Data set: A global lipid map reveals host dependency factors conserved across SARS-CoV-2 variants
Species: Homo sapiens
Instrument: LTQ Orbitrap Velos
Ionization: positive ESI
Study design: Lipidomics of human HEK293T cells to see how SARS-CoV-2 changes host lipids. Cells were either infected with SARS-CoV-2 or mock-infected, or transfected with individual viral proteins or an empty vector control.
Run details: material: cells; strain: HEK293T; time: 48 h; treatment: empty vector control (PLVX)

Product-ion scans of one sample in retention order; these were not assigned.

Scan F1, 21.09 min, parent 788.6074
strong (>30%): 184.074
medium (5-30%): 185.082 506.325 788.609
weak (<5%): 186.085 441.353 745.499

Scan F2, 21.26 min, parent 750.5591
strong (>30%): 184.073
medium (5-30%): 146.982 185.077 186.078
weak (<5%): 164.008 359.259 387.288 551.328 603.536 626.521

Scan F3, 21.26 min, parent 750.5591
strong (>30%): 184.000 392.303 625.656 626.643 663.412 706.546
medium (5-30%): 185.085 359.370 364.229 603.539 608.524 651.559 707.565 732.551

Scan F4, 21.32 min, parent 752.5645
strong (>30%): 363.338 390.312 611.550
medium (5-30%): 364.281 693.616 734.684
weak (<5%): 665.560 708.658 709.740

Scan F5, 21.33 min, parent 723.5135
strong (>30%): 599.557 625.578 664.523
medium (5-30%): 184.177 603.749 663.500 680.635 706.612
weak (<5%): 186.125 577.627 582.770 608.603 665.494 679.608

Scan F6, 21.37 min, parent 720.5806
strong (>30%): 184.074
medium (5-30%): 185.077 186.078
weak (<5%): 720.581

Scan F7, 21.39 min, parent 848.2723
strong (>30%): 184.074 285.010 299.062 355.070 359.029
medium (5-30%): 149.045 167.055 185.077 223.064 225.043 281.051 341.018 371.101 429.089

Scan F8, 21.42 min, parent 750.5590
strong (>30%): 184.074
medium (5-30%): 185.077 186.078
weak (<5%): 125.000 277.928 603.544

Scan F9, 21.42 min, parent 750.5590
strong (>30%): 184.034 626.347 663.407
medium (5-30%): 185.135 364.396 392.402 462.261 466.470 587.077 603.628 630.262 691.563 707.537 721.212

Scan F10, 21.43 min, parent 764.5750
strong (>30%): 378.302 387.310
medium (5-30%): 184.067 359.324 404.318 406.329 462.456 640.564 663.572 746.730
weak (<5%): 623.618 706.607 721.457 746.030

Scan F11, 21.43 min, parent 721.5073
strong (>30%): 184.074 185.077 186.078
medium (5-30%): 133.086 187.082 291.233
weak (<5%): 247.206 435.171 551.329 558.783 591.420 607.396 681.706 705.504

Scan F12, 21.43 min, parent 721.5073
strong (>30%): 184.040 185.180 186.103 663.374 705.681
medium (5-30%): 187.116 335.290 480.458 483.332 579.530 581.396 598.406 679.562 704.888

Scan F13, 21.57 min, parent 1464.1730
strong (>30%): 720.607 721.620 744.590 745.626
medium (5-30%): 734.654 735.725 758.675 759.663 927.586 928.765 1406.273
weak (<5%): 903.792 904.723

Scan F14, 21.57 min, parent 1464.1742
strong (>30%): 720.568 744.518
medium (5-30%): 734.624 758.568 927.694
weak (<5%): 903.563 1405.227

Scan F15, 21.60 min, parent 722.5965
strong (>30%): 184.074
medium (5-30%): 185.077 186.078

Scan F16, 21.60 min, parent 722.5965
strong (>30%): 184.069 185.088
medium (5-30%): 186.107

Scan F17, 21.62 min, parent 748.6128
strong (>30%): 184.027 705.461
medium (5-30%): 185.018 186.021 386.223 483.182 607.515 625.554

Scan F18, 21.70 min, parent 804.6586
strong (>30%): 419.302 605.671 619.540 663.559 745.653 761.514
medium (5-30%): 386.360 418.294 420.388 664.610 675.574 746.645 762.482 768.720

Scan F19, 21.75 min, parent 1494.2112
strong (>30%): 746.677 747.679 748.672
medium (5-30%): 760.771 761.728 762.802 930.782
weak (<5%): 929.721 931.761 1434.615 1435.281

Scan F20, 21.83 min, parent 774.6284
strong (>30%): 184.034
medium (5-30%): 185.012 186.028 731.510

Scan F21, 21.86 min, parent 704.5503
strong (>30%): 339.290 340.293 341.296
medium (5-30%): 184.074 266.284 267.287 314.279 364.263 365.264 366.266
weak (<5%): 95.086 97.101 268.292 315.281

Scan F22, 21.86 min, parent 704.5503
strong (>30%): 340.306 364.278 365.302 366.278 686.512
medium (5-30%): 339.292 341.309 390.291 391.293 392.290
weak (<5%): 267.278 704.545

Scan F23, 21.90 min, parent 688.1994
strong (>30%): 431.120 432.108 433.112
medium (5-30%): 341.116 343.074 344.063 355.115 356.117 357.068 358.059 359.099 429.129 430.125
weak (<5%): 345.005

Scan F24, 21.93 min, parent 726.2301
strong (>30%): 164.009 682.488
medium (5-30%): 120.966 145.998 279.268 280.272 386.244 387.247 441.238 442.242 562.529 584.511 681.484 683.491

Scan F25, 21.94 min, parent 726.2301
strong (>30%): 682.586 683.568
medium (5-30%): 386.318 387.303 681.691
weak (<5%): 164.010 459.204 460.315 562.706 584.570 602.676

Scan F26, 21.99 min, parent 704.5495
strong (>30%): 340.340 364.307 365.301 366.303 563.565 686.554
medium (5-30%): 339.336 341.333 392.333 393.319 394.331
weak (<5%): 311.247 312.309 391.335

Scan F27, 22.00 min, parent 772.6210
strong (>30%): 184.054
medium (5-30%): 631.580
weak (<5%): 630.668

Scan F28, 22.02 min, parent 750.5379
strong (>30%): 120.966 164.009 587.540 707.499
medium (5-30%): 95.086 145.998 305.284 412.259 441.238 609.522 750.541
weak (<5%): 109.101 265.253 443.254

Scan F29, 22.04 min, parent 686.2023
strong (>30%): 429.071 430.136 431.080
medium (5-30%): 341.112 342.074 343.017 355.069 356.129 357.025
weak (<5%): 220.997 267.002 281.212 427.665 447.206

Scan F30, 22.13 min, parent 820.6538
strong (>30%): 761.686 762.617
medium (5-30%): 184.044 478.420 504.386 532.553 634.792 635.662 665.116 677.741 679.636 692.067 760.840 802.764

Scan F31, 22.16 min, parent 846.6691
strong (>30%): 788.663
medium (5-30%): 184.075 578.470 661.737 786.525
weak (<5%): 660.811 705.640 785.597 787.522 811.742

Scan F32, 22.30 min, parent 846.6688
strong (>30%): 705.689 788.641
medium (5-30%): 661.802
weak (<5%): 704.653 786.682

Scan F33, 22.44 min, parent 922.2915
strong (>30%): 355.094 371.102 429.072 445.103 886.560
medium (5-30%): 266.984 492.339 503.144 519.212 810.521 837.809 862.700 876.696 904.667

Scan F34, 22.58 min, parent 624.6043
strong (>30%): 283.264 297.279 311.303 566.413 624.597
medium (5-30%): 267.167 338.358 339.184 548.551 589.509 606.920
weak (<5%): 268.277 294.983 594.697

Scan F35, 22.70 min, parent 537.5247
strong (>30%): 281.245
medium (5-30%): 123.130 127.110 141.123 169.094 225.251 239.218 257.312 263.305 282.253 297.298 299.299 519.622 520.274

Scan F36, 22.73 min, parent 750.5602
strong (>30%): 184.074
medium (5-30%): 120.966 164.008 185.077 186.078 609.524 707.501
weak (<5%): 145.998 146.981 307.299 439.224 587.539 626.579

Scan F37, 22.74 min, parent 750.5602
strong (>30%): 184.054 707.447
medium (5-30%): 185.070 609.595 625.651 626.655 732.540
weak (<5%): 364.314 390.386 412.199 414.315 457.344 663.618 708.242

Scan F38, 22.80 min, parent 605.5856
strong (>30%): 299.266 346.357 570.594 588.513
medium (5-30%): 265.302 341.412 569.728
weak (<5%): 267.132 300.296 345.360

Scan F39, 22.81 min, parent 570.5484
strong (>30%): 225.146 272.265
medium (5-30%): 121.103 123.068 135.116 137.057 149.077 207.144 254.251 299.223 328.311 496.599 570.546
weak (<5%): 151.069

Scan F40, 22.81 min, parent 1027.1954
strong (>30%): 995.126
medium (5-30%): 906.102 907.009 993.436 994.414 1010.947
weak (<5%): 905.020 1009.706

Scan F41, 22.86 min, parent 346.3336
strong (>30%): 254.283 272.285
medium (5-30%): 81.092 96.090 97.115 111.101 121.038 135.021 136.076 149.097 163.202 164.132 271.282
weak (<5%): 139.123

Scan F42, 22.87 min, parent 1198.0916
strong (>30%): 832.899 833.729 1035.776
medium (5-30%): 595.553 794.604 795.769 994.870 995.920 1034.692 1036.780 1069.421 1137.607 1179.925 1180.816

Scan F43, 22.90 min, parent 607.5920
strong (>30%): 495.266 551.329
medium (5-30%): 109.101 439.203
weak (<5%): 95.085 211.882 242.723 244.936 267.093 279.766 363.948 475.265 564.618 580.617

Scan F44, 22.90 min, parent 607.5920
strong (>30%): 551.312 572.613 590.585
medium (5-30%): 299.273 300.276 301.330 346.415 348.375 495.352 589.628
weak (<5%): 343.390 570.586 571.685 588.450

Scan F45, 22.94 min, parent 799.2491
strong (>30%): 184.052 657.617 739.646
medium (5-30%): 658.658 738.556 740.637
weak (<5%): 185.098 504.400 532.423 533.501 755.592 756.644 781.752

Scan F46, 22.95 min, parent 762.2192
strong (>30%): 149.045 167.056 184.074 225.044 283.049 299.062 300.062 301.060 357.068 359.028 360.030 361.027 417.035 419.033

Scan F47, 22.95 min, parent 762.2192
strong (>30%): 281.067 282.055 283.069 284.047 431.121 432.129 505.172 506.137 507.118
medium (5-30%): 285.017 343.091 429.136 433.119 503.116

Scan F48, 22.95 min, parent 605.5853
strong (>30%): 299.331 346.300 570.579 587.700 588.517
medium (5-30%): 265.252 569.867
weak (<5%): 267.266 300.208 568.904 575.755 585.735 586.440 589.135

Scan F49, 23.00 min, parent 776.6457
strong (>30%): 184.048 733.586
medium (5-30%): 185.047 186.052 414.321 635.625
weak (<5%): 483.305 653.618 732.662

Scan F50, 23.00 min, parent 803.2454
strong (>30%): 184.059 759.613 760.581
medium (5-30%): 185.115 661.692 679.594 680.769
weak (<5%): 186.079 414.279 463.268 662.683 758.689 770.661 785.925

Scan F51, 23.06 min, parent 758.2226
strong (>30%): 149.045 221.085 225.043 239.095 281.051 299.062 355.070 359.029 415.037
medium (5-30%): 167.056 285.010 341.018 344.977 429.089

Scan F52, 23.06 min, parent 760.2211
strong (>30%): 184.074 299.062
medium (5-30%): 149.045 239.095 281.052 300.063 301.060 355.070 357.068 359.028 360.030 361.027 415.037 417.035

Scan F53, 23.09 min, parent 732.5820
strong (>30%): 364.307 365.312 366.305 368.348 369.354 714.563
medium (5-30%): 340.335 367.337 392.310 393.329 394.320
weak (<5%): 266.278 339.279 591.606

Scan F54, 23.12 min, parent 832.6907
strong (>30%): 184.074 774.538
medium (5-30%): 415.320 691.568
weak (<5%): 121.101 164.010 167.981 256.897 274.911 341.299 509.751 551.136 647.607 775.539

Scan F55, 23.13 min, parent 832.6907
strong (>30%): 731.597 774.612 832.678
medium (5-30%): 564.147 589.532 591.929 647.754 691.569 730.846 773.493 775.579 788.740 789.607 814.657

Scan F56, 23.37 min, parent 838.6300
strong (>30%): 146.982 633.583 654.608 655.558
medium (5-30%): 653.605 778.601 779.556 838.633
weak (<5%): 467.254 652.602 777.598

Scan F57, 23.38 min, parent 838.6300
strong (>30%): 778.927 779.894
medium (5-30%): 655.663 777.884
weak (<5%): 654.748

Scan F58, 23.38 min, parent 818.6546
strong (>30%): 184.052
medium (5-30%): 185.075 355.084
weak (<5%): 186.135 281.044

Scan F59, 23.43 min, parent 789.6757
strong (>30%): 184.090
medium (5-30%): 185.084 186.059 770.765 771.749

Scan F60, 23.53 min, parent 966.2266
strong (>30%): 933.016 949.022
medium (5-30%): 845.042 905.543 906.586 931.996 947.643
weak (<5%): 476.289 504.301 683.232 819.699 878.338 907.575 931.153
